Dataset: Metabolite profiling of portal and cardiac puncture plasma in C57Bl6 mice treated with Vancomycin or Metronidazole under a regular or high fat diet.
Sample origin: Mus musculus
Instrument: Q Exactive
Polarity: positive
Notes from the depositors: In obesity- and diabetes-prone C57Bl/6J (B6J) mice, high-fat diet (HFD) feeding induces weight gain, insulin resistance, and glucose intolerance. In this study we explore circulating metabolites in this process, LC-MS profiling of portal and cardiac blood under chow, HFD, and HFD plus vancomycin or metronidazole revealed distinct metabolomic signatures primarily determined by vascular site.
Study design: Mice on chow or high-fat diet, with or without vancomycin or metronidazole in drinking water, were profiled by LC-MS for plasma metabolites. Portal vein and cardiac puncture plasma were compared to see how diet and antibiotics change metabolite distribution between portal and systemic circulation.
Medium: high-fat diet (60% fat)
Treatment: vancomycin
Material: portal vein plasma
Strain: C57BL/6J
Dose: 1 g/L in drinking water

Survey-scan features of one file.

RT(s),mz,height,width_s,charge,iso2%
21,158.026,4.1e6,2,1,-
21,128.143,9.9e6,2,1,-
21,197.200,5.9e6,2,1,-
21,169.169,4.2e6,2,1,-
21,167.153,3.5e6,2,1,-
21,144.137,3.3e6,1,1,-
21,100.111,3.0e6,2,1,-
21,214.088,5.4e7,3,1,4
21,201.231,2.6e7,2,1,1
21,173.200,9.3e6,2,1,-
21,145.169,6.3e6,2,1,-
21,139.122,3.6e6,2,1,-
25,74.096,1.1e7,1,1,-
26,74.096,9.3e6,5,-,-
36,74.096,3.1e6,5,-,-
72,265.001,4.8e6,7,1,-
91,369.349,2.7e7,8,1,-
91,714.612,3.2e6,7,1,16
91,690.612,7.0e6,8,1,13
92,663.448,3.5e6,5,1,11
95,531.271,8.2e6,4,1,7
95,548.298,6.5e6,4,1,7
95,429.370,1.3e7,4,1,5
95,654.327,7.1e6,5,1,8
98,484.251,6.2e6,3,1,5
100,690.612,3.4e6,4,-,-
100,490.334,3.2e6,4,1,6
101,369.349,6.9e7,3,1,4
102,467.258,3.0e6,3,1,4
102,462.303,3.3e7,4,1,5
102,445.277,3.2e7,3,1,4
102,427.266,8.2e6,3,1,4
102,531.350,6.1e6,4,1,7
102,548.376,1.9e7,4,1,7
102,389.266,9.1e6,3,1,3
102,371.255,5.1e6,3,1,-
103,431.261,6.4e6,3,1,-
103,448.288,6.2e6,3,1,4
103,534.361,3.9e6,4,1,8
103,434.272,1.9e7,3,1,4
103,417.245,7.6e6,3,1,4
104,415.208,1.2e8,11,1,-
104,520.345,2.8e7,3,1,6
104,460.287,1.4e7,5,1,-
104,485.308,8.7e6,3,1,5
104,281.136,7.8e6,10,1,-
104,503.318,3.0e6,3,1,6
104,119.085,1.1e7,10,1,-
104,420.256,7.9e6,3,1,4
104,403.230,7.2e6,3,1,3
104,506.329,8.5e6,3,1,5
104,446.271,7.1e6,3,1,-
104,406.241,6.1e6,3,1,-
104,417.215,5.2e6,10,-,-
105,492.314,1.4e7,3,1,6
105,432.256,9.4e6,3,1,-
105,389.214,6.5e6,3,1,-
105,475.287,4.3e6,3,1,-
105,457.276,3.9e6,3,1,-
105,360.235,3.1e6,5,1,-
106,303.214,1.2e7,3,1,2
106,478.298,9.8e6,3,1,5
106,443.261,6.6e6,3,1,-
106,418.240,5.5e6,3,1,-
106,285.204,7.7e6,3,1,-
106,404.224,4.1e6,3,1,-
106,289.199,1.2e7,3,1,3
106,464.282,8.4e6,3,1,5
106,271.188,7.8e6,3,1,-
106,429.245,5.9e6,3,1,-
107,450.267,4.5e6,3,1,5
107,257.173,1.5e8,3,1,1
107,343.245,2.1e7,3,1,3
107,292.210,1.1e7,3,1,2
107,259.188,7.2e6,4,1,-
107,189.111,6.9e6,3,1,-
107,125.095,4.1e6,3,1,-
108,275.183,2.4e8,3,1,1
108,361.256,2.3e7,3,1,3
108,171.100,1.4e7,4,1,-
108,297.165,1.4e7,3,1,-
108,399.247,4.8e6,3,1,-
108,436.251,3.1e6,3,1,-
109,432.235,6.7e7,3,1,5
109,261.168,1.1e7,3,1,-
109,243.157,1.0e7,3,1,-
109,212.019,6.6e6,3,1,9
109,135.080,4.2e6,7,-,-
109,329.230,3.9e6,3,1,-
109,269.173,3.2e6,3,1,-
109,460.266,3.2e6,3,-,-
110,355.206,5.1e6,3,1,-
110,213.147,4.3e6,5,1,-
110,338.339,4.3e6,3,1,-
110,228.194,3.6e6,3,1,-
110,315.214,1.0e8,3,1,2
110,387.190,4.0e6,3,1,-
110,226.179,3.8e6,3,1,-
110,229.142,3.4e7,3,1,-
110,247.152,2.1e7,3,1,-
